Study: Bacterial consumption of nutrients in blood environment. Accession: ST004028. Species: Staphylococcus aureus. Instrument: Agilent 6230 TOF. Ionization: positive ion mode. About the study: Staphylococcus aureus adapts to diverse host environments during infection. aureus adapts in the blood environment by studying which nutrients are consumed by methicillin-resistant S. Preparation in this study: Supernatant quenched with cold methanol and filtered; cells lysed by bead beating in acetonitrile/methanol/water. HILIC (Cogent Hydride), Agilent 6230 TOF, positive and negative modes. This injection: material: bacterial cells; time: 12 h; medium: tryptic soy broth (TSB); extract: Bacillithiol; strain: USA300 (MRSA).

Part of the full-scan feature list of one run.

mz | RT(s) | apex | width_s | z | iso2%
305.246 | 118 | 6.3e3 | 7 | - | -
325.328 | 118 | 5.9e3 | 7 | - | -
455.222 | 119 | 3.0e4 | 11 | 1 | -
487.163 | 119 | 2.6e4 | 9 | - | -
220.089 | 119 | 2.3e4 | 6 | - | -
163.129 | 119 | 2.2e4 | 8 | - | -
477.206 | 119 | 1.2e4 | 12 | - | -
152.066 | 119 | 1.1e4 | 7 | - | -
151.128 | 119 | 1.1e4 | 51 | - | -
630.303 | 119 | 1.0e4 | 150 | - | -
573.255 | 119 | 7.3e3 | 4 | - | -
307.166 | 119 | 6.6e3 | 13 | - | -
75.092 | 120 | 3.7e4 | 9 | - | -
320.105 | 120 | 2.3e4 | 7 | - | -
271.126 | 120 | 1.3e4 | 7 | - | -
361.133 | 120 | 1.3e4 | 7 | - | -
371.222 | 120 | 9.9e3 | 13 | - | -
756.418 | 120 | 7.9e3 | 259 | - | -
545.231 | 120 | 6.6e3 | 4 | - | -
151.099 | 121 | 2.8e4 | 8 | - | -
517.252 | 121 | 2.4e4 | 63 | - | -
168.126 | 121 | 2.2e4 | 8 | - | -
165.070 | 121 | 1.9e4 | 7 | - | -
306.118 | 121 | 1.6e4 | 4 | - | -
182.086 | 121 | 1.0e4 | 5 | - | -
486.252 | 121 | 6.1e3 | 7 | - | -
527.193 | 122 | 1.1e4 | 5 | - | -
90.057 | 122 | 1.1e4 | 10 | - | -
113.070 | 122 | 1.0e4 | 8 | - | -
293.185 | 122 | 7.7e3 | 52 | - | -
541.316 | 122 | 6.3e3 | 16 | - | -
528.415 | 122 | 5.5e3 | 24 | - | -
265.098 | 123 | 4.4e4 | 7 | - | -
250.121 | 123 | 1.5e4 | 8 | - | -
385.164 | 123 | 1.4e4 | 206 | - | -
192.092 | 123 | 1.4e4 | 9 | - | -
284.108 | 123 | 1.2e4 | 18 | - | -
457.201 | 123 | 1.1e4 | 6 | - | -
520.343 | 123 | 1.0e4 | 61 | - | -
1172.515 | 123 | 6.8e3 | 185 | - | -
640.398 | 123 | 6.6e3 | 4 | - | -
325.052 | 123 | 5.5e3 | 4 | - | -
149.098 | 124 | 3.2e4 | 4 | - | -
261.132 | 124 | 2.3e4 | 11 | - | -
485.182 | 124 | 1.9e4 | 13 | - | -
254.110 | 124 | 9.9e3 | 6 | - | -
575.411 | 124 | 7.2e3 | 15 | - | -
527.256 | 124 | 6.0e3 | 5 | - | -
496.305 | 124 | 5.7e3 | 5 | - | -
472.345 | 124 | 5.6e3 | 15 | - | -
519.341 | 125 | 1.3e4 | 5 | - | -
996.415 | 125 | 1.3e4 | 305 | - | -
537.390 | 125 | 1.0e4 | 11 | - | -
274.096 | 125 | 8.1e3 | 8 | - | -
381.205 | 125 | 7.8e3 | 11 | - | -
533.399 | 125 | 7.5e3 | 49 | - | -
536.290 | 125 | 5.9e3 | 24 | - | -
425.174 | 126 | 1.1e4 | 18 | - | -
403.212 | 126 | 6.9e3 | 29 | - | -
432.276 | 126 | 6.5e3 | 53 | - | -
524.383 | 126 | 6.0e3 | 17 | - | -
407.341 | 126 | 5.6e3 | 27 | - | -
258.102 | 127 | 9.6e3 | 14 | - | -
227.110 | 127 | 7.8e3 | 16 | - | -
273.167 | 127 | 5.9e3 | 4 | - | -
287.140 | 128 | 1.9e4 | 10 | - | -
448.260 | 128 | 1.7e4 | 243 | - | -
168.068 | 128 | 1.4e4 | 7 | - | -
624.352 | 128 | 1.2e4 | 6 | - | -
494.325 | 128 | 5.9e3 | 5 | - | -
338.119 | 129 | 2.0e4 | 9 | - | -
161.135 | 129 | 1.3e4 | 54 | - | -
360.098 | 129 | 1.1e4 | 7 | - | -
188.132 | 129 | 9.8e3 | 8 | - | -
449.220 | 129 | 9.5e3 | 12 | - | -
566.300 | 129 | 5.8e3 | 4 | - | -
298.098 | 130 | 3.7e4 | 7 | 1 | -
558.375 | 130 | 1.5e4 | 6 | - | -
762.525 | 130 | 1.5e4 | 7 | 1 | -
339.126 | 130 | 1.4e4 | 10 | - | -
277.122 | 130 | 1.3e4 | 5 | - | -
356.141 | 130 | 1.2e4 | 16 | - | -
257.228 | 130 | 1.1e4 | 6 | - | -
573.201 | 130 | 8.8e3 | 4 | - | -
279.214 | 130 | 6.3e3 | 9 | - | -
195.127 | 131 | 4.1e4 | 9 | - | -
212.154 | 131 | 3.2e4 | 8 | - | -
55.053 | 131 | 9.6e3 | 54 | - | -
408.246 | 132 | 9.5e3 | 8 | - | -
294.126 | 132 | 8.4e3 | 8 | - | -
57.070 | 132 | 6.1e3 | 30 | - | -
560.409 | 132 | 5.8e3 | 11 | - | -
468.396 | 132 | 5.6e3 | 79 | - | -
357.143 | 132 | 5.6e3 | 10 | - | -
218.153 | 133 | 1.8e4 | 10 | - | -
457.155 | 133 | 1.8e4 | 4 | - | -
264.115 | 133 | 1.1e4 | 16 | - | -
273.171 | 133 | 6.6e3 | 4 | - | -
424.242 | 133 | 6.5e3 | 7 | - | -
469.198 | 133 | 6.4e3 | 13 | - | -
